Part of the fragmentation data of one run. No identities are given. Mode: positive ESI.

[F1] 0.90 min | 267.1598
105.0742|0.12
124.9948|0.15
130.0016|0.12
132.1439|0.12
141.0934|0.12
155.0960|0.12
162.0594|0.12
165.0526|0.13
173.0960|0.14
185.0069|0.13
191.1096|0.12
201.0156|0.12
203.0676|0.12
207.1209|0.15
223.2064|0.13
263.0917|0.12
265.1400|0.23
267.1577|1.00

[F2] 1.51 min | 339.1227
107.0833|0.06
115.0561|0.07
136.0746|0.06
158.9983|0.07
178.1635|0.06
180.0902|0.07
181.0809|0.18
183.0988|1.00
184.1008|0.07
213.0859|0.07
214.0771|0.07
223.0074|0.07
223.0943|0.10
257.0979|0.06
268.0789|0.06
324.1402|0.07
337.1051|0.31
337.2063|0.07

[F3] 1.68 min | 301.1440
64.9923|0.13
125.0636|0.13
142.0848|0.13
154.9919|0.12
161.0484|0.12
165.0899|0.19
181.0864|0.15
183.0988|1.00
184.0990|0.22
193.0303|0.16
206.0680|0.12
210.7934|0.12
211.0533|0.13
228.0120|0.13
228.0510|0.14
229.1605|0.12
232.1412|0.13
239.2326|0.15

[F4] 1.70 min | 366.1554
65.9044|0.61
117.0609|0.57
139.0717|0.64
141.0485|0.55
141.0863|0.57
168.0757|0.61
183.0973|1.00
207.0577|0.67
207.1056|0.59
208.1005|0.61
209.0843|0.57
223.0489|0.53
225.0133|0.65
243.0967|0.79
246.0407|0.58
247.0399|0.48
276.0918|0.51
322.9741|0.65

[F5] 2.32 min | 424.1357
123.0449|0.29
139.0406|0.45
141.0462|0.11
147.0409|0.16
151.0465|0.11
163.0534|0.15
164.0348|0.12
183.0961|0.14
199.0581|0.12
210.8714|0.11
218.0817|0.11
223.0941|1.00
224.0956|0.16
225.1107|0.90
248.0755|0.12
265.1382|0.12
291.0896|0.30
292.0939|0.12

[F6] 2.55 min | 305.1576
94.0416|0.13
118.1415|0.09
122.0359|0.53
130.0627|0.09
137.0595|1.00
141.0706|0.15
145.0773|0.09
147.0239|0.09
152.0637|0.17
153.0681|0.16
153.0914|0.10
154.0784|0.17
169.0023|0.10
169.0647|0.16
170.0687|0.10
181.0652|0.11
185.0797|0.10
254.1028|0.10

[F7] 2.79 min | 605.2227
121.0994|0.13
133.0667|0.16
151.0098|0.10
153.0547|0.11
159.0760|0.15
167.0757|0.13
201.1001|0.12
229.1154|0.13
232.0658|0.10
248.7619|0.11
265.1436|0.25
315.0400|0.13
323.1100|0.14
365.1341|0.11
379.1455|0.11
411.2118|0.11
444.1161|0.10
605.2209|1.00

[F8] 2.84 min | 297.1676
87.0483|0.16
107.0852|0.18
117.1536|0.15
142.0822|0.24
165.0702|0.17
179.1120|0.20
193.0577|0.17
205.0899|0.16
213.0278|0.15
218.1665|0.15
227.0759|0.15
227.1658|0.16
233.0629|0.17
287.0791|0.15
291.0438|0.21
295.1153|0.22
295.1477|0.44
297.1657|1.00

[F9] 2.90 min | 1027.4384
111.0470|0.06
119.0869|0.05
145.0598|0.05
145.0995|0.04
173.1260|0.05
175.0741|0.05
187.1139|0.06
193.0844|0.09
201.1256|0.05
217.1227|0.08
247.1336|0.20
249.1115|0.22
250.1168|0.07
265.1431|1.00
266.1459|0.16
467.1911|0.05
579.1644|0.11
580.1761|0.05

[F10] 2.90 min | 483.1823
85.0782|0.17
123.0723|0.18
138.0790|0.18
207.1025|0.24
212.0654|0.23
225.1039|0.25
239.1446|0.23
250.7697|0.19
253.1307|0.21
268.1568|0.22
281.1377|0.22
283.1486|0.26
297.1100|0.32
297.1568|0.39
311.1586|0.18
335.0937|0.42
481.2577|0.66
483.1870|1.00

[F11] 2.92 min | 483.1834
107.0481|0.13
125.0034|0.18
137.0589|0.29
183.0347|0.12
221.1074|0.12
225.1058|0.14
240.1305|0.20
250.1194|0.11
265.0883|0.13
265.1356|0.14
281.1346|0.15
283.1481|0.34
285.1104|0.14
297.1102|0.14
335.0931|0.12
351.1402|0.21
481.2592|0.77
483.1826|1.00

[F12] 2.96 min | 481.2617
107.0511|0.04
122.0315|0.04
137.0612|0.08
175.0727|0.04
179.0617|0.04
207.1035|0.06
221.0606|0.04
225.1089|0.04
250.0620|0.04
253.0423|0.03
253.0854|0.05
253.1510|0.04
265.0886|0.07
267.1571|0.12
268.1584|0.04
297.1170|0.04
298.1088|0.03
481.2625|1.00

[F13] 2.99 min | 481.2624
137.0589|0.14
151.0709|0.07
165.0560|0.06
173.2242|0.07
184.0773|0.07
213.0914|0.07
225.1099|0.10
239.1294|0.07
249.1182|0.07
253.1416|0.09
267.1116|0.08
267.1565|0.11
279.1267|0.06
281.1339|0.07
285.1186|0.05
297.1206|0.07
315.1259|0.06
481.2606|1.00

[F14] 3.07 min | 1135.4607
151.0400|0.02
167.0714|0.02
181.0483|0.04
187.0757|0.03
219.1022|0.24
220.1051|0.03
221.1196|0.03
233.1142|0.03
237.1109|0.03
249.1117|1.00
250.1157|0.10
251.1272|0.02
267.1246|0.09
268.1258|0.04
549.1612|0.08
550.1594|0.04
605.2161|0.03

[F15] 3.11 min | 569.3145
87.0779|0.04
165.0573|0.04
181.0520|0.07
267.1186|0.04
277.1132|0.04
281.1317|0.04
309.1277|0.07
309.1711|0.04
311.1715|0.06
313.1596|0.06
323.1456|0.07
325.1234|0.05
325.1632|0.14
325.2011|0.04
339.1804|0.04
380.2047|0.04
438.2052|0.04
569.3120|1.00

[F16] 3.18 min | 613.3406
95.0577|0.13
151.0428|0.40
153.0531|0.13
181.0487|0.62
267.1586|0.28
268.1574|0.22
291.1163|0.18
301.0990|0.15
325.1093|0.16
351.1734|0.14
351.2120|0.15
367.1366|0.23
367.2133|0.44
369.1807|0.17
369.2280|0.58
370.2264|0.23
431.8727|0.14
613.3375|1.00

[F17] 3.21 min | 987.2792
137.0594|0.04
162.0349|0.04
181.0491|0.12
191.1472|0.03
203.0676|0.04
209.1510|0.04
260.1497|0.07
343.0917|0.04
417.1974|0.03
475.1285|0.05
476.1582|0.04
505.1320|1.00
505.1981|0.07
506.1375|0.19
507.1284|0.10
533.1609|0.06
533.2225|0.03
534.1657|0.04

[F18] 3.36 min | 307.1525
64.9282|0.14
105.0652|0.14
107.0524|0.13
109.0637|0.14
116.0587|0.14
117.0354|0.15
133.8454|0.14
160.1135|0.13
164.0756|0.17
169.0853|0.15
170.9807|0.16
171.1171|0.26
183.0700|0.14
204.9791|0.14
249.1886|0.21
259.0049|0.15
289.1417|0.36
307.1514|1.00

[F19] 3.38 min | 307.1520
103.0557|0.12
105.0659|0.09
121.0665|0.10
123.0128|0.09
124.1225|0.08
141.0579|0.07
156.0582|0.07
162.0973|0.08
179.0312|0.08
193.0607|0.07
207.0282|0.07
219.0723|0.07
220.1240|0.08
221.0192|0.08
289.0703|0.07
289.1429|0.12
305.1404|0.10
307.1506|1.00

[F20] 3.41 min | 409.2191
110.0356|0.10
119.0532|0.09
138.0347|0.10
160.0581|0.09
188.1439|0.09
219.1059|0.14
223.1309|0.15
225.1139|0.12
251.1238|0.10
266.1320|0.11
311.1412|0.09
349.1586|0.14
373.1965|0.14
391.2083|0.13
393.1792|0.11
407.1514|0.14
407.2019|0.28
409.2199|1.00

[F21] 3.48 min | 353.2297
104.0453|0.12
106.0774|0.12
107.0627|0.11
136.0909|0.12
139.0741|0.12
149.0589|0.16
151.0881|0.12
163.0482|0.11
223.1309|0.12
277.1569|0.12
307.1871|0.15
311.3415|0.12
333.2014|0.14
335.1807|0.16
335.2278|0.25
351.1786|1.00
351.2046|0.51
353.2246|0.41

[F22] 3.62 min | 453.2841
125.0547|0.06
164.8942|0.05
181.0442|0.05
211.0526|0.06
223.1353|0.04
245.1129|0.04
267.1541|0.13
268.1211|0.07
295.0414|0.04
305.1792|0.07
335.1815|0.06
343.2007|0.05
417.2240|0.05
433.2530|0.09
434.2627|0.05
435.2711|0.04
451.2652|0.31
453.2817|1.00

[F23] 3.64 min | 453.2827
149.0634|0.15
149.0959|0.08
151.0404|0.16
161.0609|0.14
165.0506|0.09
165.0915|0.11
203.1031|0.08
245.1180|0.15
249.1458|0.10
253.0957|0.09
262.1373|0.10
433.2395|0.11
433.2540|0.08
435.2661|0.09
436.2662|0.12
451.2317|0.28
451.2653|0.55
453.2807|1.00

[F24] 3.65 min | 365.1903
57.0785|0.09
116.0692|0.09
120.0598|0.09
123.0414|0.15
125.0612|0.09
150.0346|0.10
150.1241|0.10
153.0873|0.10
164.1212|0.11
167.0750|0.18
172.1172|0.11
199.0802|0.10
209.0903|0.10
305.1788|0.12
307.2109|0.09
349.1917|0.26
363.2145|0.23
365.1914|1.00

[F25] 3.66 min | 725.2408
91.0535|0.09
129.0690|0.09
131.0854|0.09
149.0982|0.09
151.0721|0.13
181.0514|0.14
181.0935|0.12
217.1464|0.08
273.1587|0.10
351.1799|0.16
367.2155|0.09
383.1466|0.14
399.1606|0.08
437.1281|0.10
449.2406|0.08
449.2708|0.08
489.1317|0.09
725.2411|1.00

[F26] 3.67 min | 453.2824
123.0452|0.05
123.0824|0.04
142.9464|0.04
149.0692|0.04
161.0533|0.05
177.0529|0.04
197.0709|0.04
227.0520|0.04
231.1103|0.05
265.0754|0.05
293.1710|0.04
323.1801|0.04
353.1923|0.04
433.2501|0.06
435.2701|0.15
436.2725|0.08
451.2648|0.27
453.2812|1.00

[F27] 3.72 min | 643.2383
122.0308|0.23
123.0430|0.24
131.0492|0.27
133.0667|0.23
140.0486|0.23
151.0385|1.00
161.0590|0.25
167.0683|0.49
167.0978|0.27
184.0721|0.68
195.0686|0.22
233.1507|0.22
253.0824|0.22
287.1293|0.24
331.1466|0.22
357.1356|0.32
417.1531|0.21
471.2379|0.20

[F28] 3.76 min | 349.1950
75.8996|0.12
79.9898|0.11
116.9881|0.13
121.0666|0.12
128.0599|0.18
129.0670|0.18
130.0764|0.18
138.0979|0.11
157.1008|0.17
188.0813|0.12
189.1266|0.12
191.1062|0.17
197.1185|0.12
210.0665|0.13
231.0639|0.12
249.1520|0.12
272.8633|0.11
349.1958|1.00

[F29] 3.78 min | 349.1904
106.9289|0.48
128.0590|0.41
138.0394|0.41
144.0756|0.50
147.1156|0.47
153.0865|0.43
158.1918|0.50
161.0256|0.42
161.1338|0.44
165.0678|0.44
173.0602|0.64
177.0737|0.44
187.1115|0.41
198.1080|0.48
209.0790|0.59
317.1716|0.47
319.1472|0.77
347.1837|1.00

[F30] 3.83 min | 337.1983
91.0544|0.17
97.8719|0.11
99.0103|0.12
121.1080|0.12
128.0791|0.11
132.9954|0.11
147.0914|0.13
148.0770|0.13
178.0942|0.11
200.0831|0.12
202.1248|0.12
206.0878|0.11
209.0271|0.11
265.1466|0.11
275.2298|0.11
319.1910|0.16
335.1847|0.27
337.1984|1.00

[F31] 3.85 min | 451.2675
95.0828|0.09
133.9488|0.07
182.0569|0.07
184.0740|0.11
191.1086|0.11
199.0775|0.07
208.0671|0.07
247.0334|0.07
261.1693|0.07
267.1562|0.15
313.1049|0.08
323.1883|0.08
335.1469|0.09
351.1796|0.07
431.2363|0.09
433.2529|0.12
449.2474|0.19
451.2666|1.00

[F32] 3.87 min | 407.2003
101.0589|0.20
152.0697|0.25
184.0695|0.23
191.0600|0.23
191.2415|0.20
205.0904|0.21
205.1283|0.27
221.0813|0.27
233.1118|0.32
235.1321|0.22
241.1063|0.22
251.1255|0.43
257.0511|0.33
265.1502|0.27
352.2296|0.23
389.2012|0.27
405.2173|0.37
407.2011|1.00

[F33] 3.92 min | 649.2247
105.0676|0.20
129.0712|0.21
145.1012|0.20
161.0633|0.23
179.0349|0.19
184.0730|1.00
195.1022|0.21
221.1210|0.21
335.1800|0.82
349.1612|0.28
351.2131|0.46
352.2151|0.33
367.1400|0.19
393.2221|0.20
419.2462|0.20
647.2891|0.20
647.3290|0.19
649.2225|0.47

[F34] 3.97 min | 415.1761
123.0428|0.39
147.0440|0.24
149.0346|0.20
151.0379|1.00
154.9028|0.18
157.0855|0.19
159.0409|0.21
163.0341|0.23
165.0194|0.32
166.0572|0.23
167.0781|0.32
174.0811|0.22
177.1219|0.20
183.1104|0.20
205.1357|0.17
219.7794|0.17
263.1230|0.21
283.1009|0.21

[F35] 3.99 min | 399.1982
95.0537|0.17
113.0111|0.19
119.0848|0.17
121.0661|0.26
121.0993|0.16
143.0914|0.18
151.0683|0.17
174.1333|0.17
181.0480|0.16
191.0406|0.16
209.1203|0.25
223.1735|0.18
232.1653|0.16
237.1486|0.17
329.1678|0.18
357.1671|0.16
397.2145|0.21
399.1948|1.00

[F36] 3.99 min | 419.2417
115.0581|0.17
118.0421|0.19
121.0664|0.15
130.0377|0.17
133.0321|0.13
141.0685|0.14
145.1085|0.15
151.0308|0.13
161.0626|0.26
167.0719|0.31
195.1012|0.14
279.1663|0.13
335.1784|0.14
337.1016|0.14
361.1954|0.17
371.1555|0.13
417.2286|0.20
419.2406|1.00

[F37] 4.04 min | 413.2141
46.9790|0.13
117.0715|0.12
123.0377|0.20
125.0968|0.17
135.0433|0.12
149.0922|0.13
164.1187|0.12
167.0694|0.21
194.0842|0.14
199.0915|0.12
211.1442|0.14
216.9962|0.12
217.1412|0.14
239.0958|0.12
283.1005|0.12
410.2614|0.14
411.2144|0.16
413.2123|1.00

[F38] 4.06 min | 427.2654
92.0584|0.16
107.0480|0.15
111.0766|0.19
123.0428|0.20
149.0900|0.14
149.8315|0.14
161.1010|0.23
186.1387|0.13
205.0954|0.14
225.1096|0.27
227.0936|0.14
230.1075|0.16
235.1285|0.14
310.1664|0.16
395.2316|0.17
407.2465|0.18
425.2168|0.23
427.2659|1.00

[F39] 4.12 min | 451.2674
105.0701|0.09
153.0951|0.11
195.1025|0.08
207.1043|0.08
245.1340|0.08
251.1224|0.26
291.1545|0.12
309.1673|0.25
317.1711|0.09
335.1835|0.56
349.1968|0.12
377.1865|0.15
393.2177|0.11
395.2417|0.09
433.2531|0.18
434.2588|0.09
449.2544|0.32
451.2656|1.00

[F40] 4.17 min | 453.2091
119.0933|0.19
207.1339|0.13
209.0799|0.19
235.0952|0.12
245.1381|0.12
251.1227|0.29
252.1334|0.14
265.1037|0.18
265.1402|0.15
267.1207|0.17
275.1190|0.16
279.1653|0.13
309.1676|0.28
335.1841|0.25
433.2549|0.23
450.2815|0.17
451.2623|1.00
453.2088|0.46

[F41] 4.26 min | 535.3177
195.0634|0.15
249.1099|0.11
291.1517|0.13
293.0907|0.12
293.1702|0.10
309.1662|0.19
347.1436|0.11
351.2099|0.10
363.2084|0.10
393.2296|0.17
419.2338|0.15
477.2831|0.11
517.3126|0.13
518.3019|0.11
519.3304|0.18
520.3329|0.11
533.3080|0.65
535.3248|1.00

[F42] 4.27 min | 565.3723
137.0591|0.17
159.1185|0.08
184.0689|0.08
277.1771|0.08
279.0986|0.10
280.1552|0.08
291.1949|0.12
307.1553|0.08
307.1913|0.11
329.1931|0.08
349.1609|0.12
349.1920|0.10
449.2905|0.08
491.2651|0.09
547.3649|0.11
562.3473|0.07
563.3550|0.64
565.3713|1.00

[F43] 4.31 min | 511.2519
107.0480|0.19
107.0872|0.30
107.9180|0.18
121.0969|0.21
123.0774|0.18
125.0967|0.25
129.0711|0.23
143.0817|0.23
145.0628|0.17
151.1147|0.20
170.0611|0.18
207.1035|0.19
261.1129|0.24
307.1887|0.19
325.1606|0.19
509.2394|0.36
509.3045|0.40
511.2506|1.00

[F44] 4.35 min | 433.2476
97.1011|0.18
107.0842|0.22
117.0687|0.10
123.0767|0.10
125.0961|0.40
135.0788|0.14
153.0883|0.21
171.1009|0.65
172.1084|0.19
209.1135|0.12
227.1279|1.00
228.1303|0.34
245.1379|0.95
397.2234|0.27
415.2327|0.21
417.2477|0.10
431.2421|0.14
433.2528|0.67

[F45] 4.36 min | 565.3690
133.1024|0.07
161.0885|0.08
227.1285|0.09
239.1320|0.08
261.1091|0.09
271.1215|0.07
291.1923|0.08
306.2219|0.08
335.0935|0.07
351.2158|0.08
447.2735|0.09
449.2797|0.10
461.2986|0.09
507.3123|0.10
545.3576|0.11
547.3616|0.07
563.3531|0.93
565.3688|1.00

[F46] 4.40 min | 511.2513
119.0872|0.18
121.1031|0.19
133.0990|0.12
141.0721|0.17
153.0898|0.15
191.1053|0.16
249.1524|0.14
251.8512|0.12
261.1076|0.16
267.1166|0.33
301.1018|0.12
323.1435|0.22
342.2215|0.15
508.2842|0.12
509.2110|0.12
509.2570|0.31
509.3066|0.32
511.2478|1.00

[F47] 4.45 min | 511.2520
105.0700|0.07
115.0582|0.05
116.9967|0.05
117.0698|0.07
131.0830|0.09
145.1014|0.08
157.0959|0.05
173.0905|0.07
183.1005|0.08
211.1458|0.05
269.1576|0.07
333.2066|0.06
359.1902|0.05
435.2803|0.08
508.3146|0.06
509.2351|0.07
509.3078|0.14
511.2509|1.00

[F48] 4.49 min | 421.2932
82.0914|0.15
95.0519|0.15
135.1183|0.17
153.0227|0.16
176.8467|0.17
201.1170|0.15
207.1141|0.22
212.0985|0.16
236.1730|0.18
241.0754|0.20
268.1082|0.15
307.1800|0.17
361.2444|0.22
403.2767|0.19
404.2863|0.22
419.2410|0.83
419.2796|1.00
421.2893|0.79

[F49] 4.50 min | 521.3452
111.0475|0.09
147.0829|0.10
152.0550|0.09
175.1189|0.08
247.1231|0.07
267.1669|0.10
319.1490|0.07
333.2006|0.10
375.2450|0.07
383.1385|0.07
407.1954|0.08
501.3187|0.07
502.3412|0.07
503.3056|0.10
503.3393|0.10
518.3174|0.08
519.3235|0.66
521.3441|1.00

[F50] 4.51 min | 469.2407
111.0804|0.19
121.0992|0.29
147.1108|0.16
153.0742|0.15
165.0542|0.16
167.0847|0.16
169.0961|0.24
172.1318|0.16
189.0751|0.15
190.0634|0.24
195.1162|0.23
211.0956|0.26
237.0660|0.15
245.1314|0.24
258.9631|0.17
261.1129|0.16
467.2357|0.30
469.2394|1.00

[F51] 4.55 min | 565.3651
163.0809|0.07
167.0697|0.08
233.1164|0.09
235.1339|0.06
249.1436|0.10
251.1258|0.21
255.1531|0.08
311.1695|0.07
337.1937|0.06
339.1862|0.12
363.2095|0.12
365.1412|0.08
465.3014|0.09
523.2449|0.07
547.3571|0.07
562.3460|0.09
563.3555|1.00
565.3691|0.99

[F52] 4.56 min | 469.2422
62.0306|0.09
105.0675|0.09
107.0853|0.09
125.0303|0.09
128.0619|0.09
151.1149|0.18
167.1078|0.11
171.0847|0.09
183.1076|0.09
187.1117|0.15
233.0764|0.11
250.0871|0.09
265.1405|0.13
272.0919|0.09
289.1384|0.09
351.2068|0.12
467.2714|0.14
469.2410|1.00

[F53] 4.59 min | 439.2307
94.0677|0.17
95.0499|0.19
95.0869|0.19
110.0691|0.17
125.1015|0.18
131.0865|0.17
160.1111|0.20
161.0964|0.24
171.0302|0.17
180.0771|0.17
193.1548|0.17
212.1045|0.21
251.1255|0.18
262.1282|0.18
435.2724|0.26
436.2732|0.43
437.2815|0.18
439.2312|1.00

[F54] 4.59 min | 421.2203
92.9122|0.15
109.0284|0.15
117.0709|0.25
121.0659|0.17
121.1060|0.23
124.1204|0.17
146.0612|0.16
211.0961|0.19
230.1581|0.15
233.1167|0.32
269.1676|0.17
315.1989|0.16
330.2407|0.15
362.2406|0.27
418.3396|0.19
419.1980|0.15
419.2410|1.00
419.2737|0.79

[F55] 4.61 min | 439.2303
109.1238|0.13
121.0709|0.12
135.0767|0.13
150.0582|0.13
151.1124|0.12
155.1156|0.13
167.0717|0.14
181.0602|0.12
195.0957|0.13
250.0870|0.14
251.1309|0.18
267.1181|0.21
267.1646|0.24
273.2115|0.13
275.1607|0.13
436.2767|0.31
437.2692|0.25
439.2280|1.00

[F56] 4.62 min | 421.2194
115.0518|0.06
129.0713|0.08
133.1026|0.10
143.0805|0.07
151.1242|0.06
167.1082|0.06
171.1002|0.06
177.1218|0.06
199.0327|0.06
207.0912|0.06
211.0901|0.08
251.1290|0.06
252.1573|0.08
272.1476|0.06
401.2680|0.09
419.0475|0.06
419.2415|1.00
421.2227|0.19

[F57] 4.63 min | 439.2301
81.0515|0.17
99.8591|0.18
108.0918|0.16
134.0985|0.16
163.1548|0.15
175.1241|0.16
177.0768|0.16
180.1223|0.16
193.8600|0.15
207.0683|0.15
228.0780|0.15
230.1187|0.17
266.1135|0.16
289.1586|0.16
295.2224|0.16
436.2708|0.28
437.2686|0.23
439.2291|1.00

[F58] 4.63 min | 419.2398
91.0545|0.05
107.0864|0.05
125.0981|0.05
133.1056|0.08
157.0883|0.05
161.1392|0.05
167.0666|0.05
171.1023|0.09
227.1236|0.09
229.1444|0.06
233.1118|0.09
238.1021|0.05
254.1379|0.06
255.2804|0.05
399.2093|0.05
417.2249|0.10
417.2627|0.13
419.2399|1.00

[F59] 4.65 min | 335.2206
105.8706|0.10
117.0699|0.11
122.0379|0.11
125.0882|0.12
128.0627|0.11
130.0788|0.11
133.0667|0.12
134.0665|0.11
161.8317|0.12
168.0887|0.10
178.0813|0.13
181.0845|0.11
202.1365|0.13
294.9802|0.11
315.1955|0.11
317.2143|0.13
333.2002|0.19
335.2208|1.00

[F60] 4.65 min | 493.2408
107.0916|0.16
163.1143|0.15
174.1346|0.13
187.1130|0.17
195.1010|0.14
205.1231|0.14
249.1086|0.72
249.1490|0.20
250.1089|0.14
267.1172|0.13
305.1319|0.33
306.1295|0.14
377.2284|0.13
473.2686|0.14
490.2882|0.24
491.2538|0.28
491.2990|0.36
493.2436|1.00

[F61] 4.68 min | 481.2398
85.0361|0.17
99.0421|0.15
107.0854|0.45
109.0969|0.31
131.0854|0.17
145.0995|0.16
175.1032|0.20
179.1071|0.16
237.1050|0.18
277.1681|0.17
358.2188|0.16
369.2240|0.18
444.2001|0.16
478.3250|0.23
479.2531|0.31
479.2934|0.32
479.3369|0.19
481.2417|1.00

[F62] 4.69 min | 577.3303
107.0820|0.26
149.0606|0.23
175.1137|0.23
193.1197|0.23
233.1210|0.25
361.1973|0.25
363.2126|0.53
377.2255|0.30
379.2124|0.23
419.2421|0.28
437.2501|0.33
461.2460|0.27
462.2509|0.24
463.2773|0.24
521.3043|0.29
559.3158|0.25
575.3206|0.80
577.3337|1.00

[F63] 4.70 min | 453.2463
150.0242|0.08
157.0709|0.08
163.1073|0.12
193.1581|0.08
195.1635|0.08
207.1170|0.07
214.1149|0.08
225.0580|0.08
225.1117|0.08
227.0701|0.10
251.1181|0.10
261.1483|0.08
293.1612|0.09
309.1697|0.08
434.2687|0.08
451.2161|0.11
451.2702|0.38
453.2439|1.00

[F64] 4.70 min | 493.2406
91.0567|0.06
119.0851|0.06
129.0736|0.05
131.0844|0.06
147.1186|0.12
157.1008|0.07
167.0692|0.05
177.1324|0.05
198.1277|0.05
215.1179|0.05
249.1079|0.05
267.1568|0.07
293.1811|0.05
305.1365|0.07
417.2621|0.05
479.2393|0.05
491.2888|0.12
493.2407|1.00

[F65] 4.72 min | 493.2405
107.0877|0.11
117.0763|0.08
133.1010|0.11
152.8652|0.07
157.1033|0.08
166.1016|0.07
167.0733|0.07
221.1789|0.07
223.1325|0.09
267.1583|0.11
277.1402|0.09
305.1430|0.08
345.2021|0.11
349.1648|0.13
419.2820|0.10
439.2588|0.07
491.2891|0.17
493.2412|1.00

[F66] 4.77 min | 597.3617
105.0683|0.05
119.0885|0.07
137.0981|0.05
143.0869|0.05
147.1185|0.05
163.1101|0.06
180.1037|0.06
207.1304|0.06
331.1954|0.06
379.2045|0.04
407.2393|0.04
409.2499|0.05
411.2285|0.04
436.2419|0.05
437.2417|0.08
581.3640|0.05
595.3399|0.11
597.3610|1.00

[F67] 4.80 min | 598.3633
123.0400|0.22
125.0977|0.22
153.0890|0.23
163.1115|0.26
199.0985|0.34
211.0986|0.27
213.1086|0.26
227.1317|0.23
409.1852|1.00
409.2451|0.21
410.1883|0.44
423.2031|0.28
437.2110|0.24
439.2312|0.33
595.3448|0.23
596.3131|0.24
596.3483|0.25
598.3607|0.54

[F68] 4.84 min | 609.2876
95.1003|0.18
139.1067|0.19
147.1205|0.25
209.0780|0.61
211.0912|0.19
219.1357|0.20
249.1098|0.17
333.2023|0.24
394.2364|0.19
418.2372|0.18
421.1826|0.26
435.2046|0.28
449.2486|0.20
606.3959|0.24
607.3115|0.37
607.3692|0.38
607.4107|0.24
609.2894|1.00

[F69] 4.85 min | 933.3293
149.0586|0.19
159.0422|0.25
177.0540|0.31
184.0683|0.33
367.2115|0.28
369.1985|0.23
411.3121|0.19
431.1618|0.21
445.2771|0.21
453.2895|0.19
563.2288|0.31
605.2751|0.19
735.2491|0.21
739.2708|0.27
740.2833|0.26
741.2888|0.19
929.5688|0.22
933.3226|1.00

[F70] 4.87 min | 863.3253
117.0340|0.35
125.0973|0.28
137.0574|0.38
145.0299|0.28
151.0719|0.23
177.0556|1.00
189.0941|0.35
203.0975|0.24
203.1161|0.21
290.1980|0.21
325.1078|0.22
337.0758|0.24
337.1100|0.28
367.1835|0.27
403.2297|0.21
433.2563|0.23
505.2860|0.21
860.4691|0.21

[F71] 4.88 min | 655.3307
105.0665|0.19
149.1000|0.20
151.1160|0.20
181.0441|0.18
193.1198|0.19
209.1192|0.30
211.0939|0.19
217.0726|0.20
227.1295|0.22
391.2397|0.19
437.2120|0.29
439.2288|0.19
465.2317|0.19
467.2285|0.22
609.3284|0.41
652.3652|0.22
653.3539|0.65
655.3353|1.00

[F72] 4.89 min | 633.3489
97.1024|0.26
107.0886|0.31
109.1035|0.47
125.0950|0.31
149.1011|0.27
155.0835|0.24
155.1091|0.27
171.1031|0.70
172.1104|0.25
191.1039|0.34
207.1153|0.22
209.1185|0.30
227.1285|1.00
305.1689|0.27
397.2245|0.22
551.3085|0.24
631.3325|0.39
631.3956|0.31

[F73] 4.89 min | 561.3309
111.0821|0.13
155.1045|0.12
171.1042|0.12
208.1046|0.13
253.1485|0.12
265.1366|0.12
277.1729|0.15
305.1729|0.13
317.1964|0.13
335.2239|0.12
363.2130|0.19
363.2466|0.14
377.2267|0.16
420.2303|0.16
445.2509|0.14
463.2709|0.13
559.3196|0.42
561.3392|1.00

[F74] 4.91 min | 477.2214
99.0436|0.25
107.0848|0.24
193.0828|0.25
193.1574|0.23
203.1412|0.24
231.1289|0.19
317.1674|0.29
318.1927|0.30
333.1733|0.37
335.2218|0.24
350.2097|0.25
361.1660|0.27
403.2503|0.19
405.1986|0.50
406.2007|0.43
447.2602|0.21
475.2959|0.43
477.2195|1.00

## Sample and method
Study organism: Homo sapiens
Acquired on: maXis
Preparation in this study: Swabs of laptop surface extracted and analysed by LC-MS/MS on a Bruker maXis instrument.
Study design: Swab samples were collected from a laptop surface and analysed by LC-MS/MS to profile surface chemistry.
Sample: setting: laptop surface; material: laptop surface swab
Project: laptop v3
MassIVE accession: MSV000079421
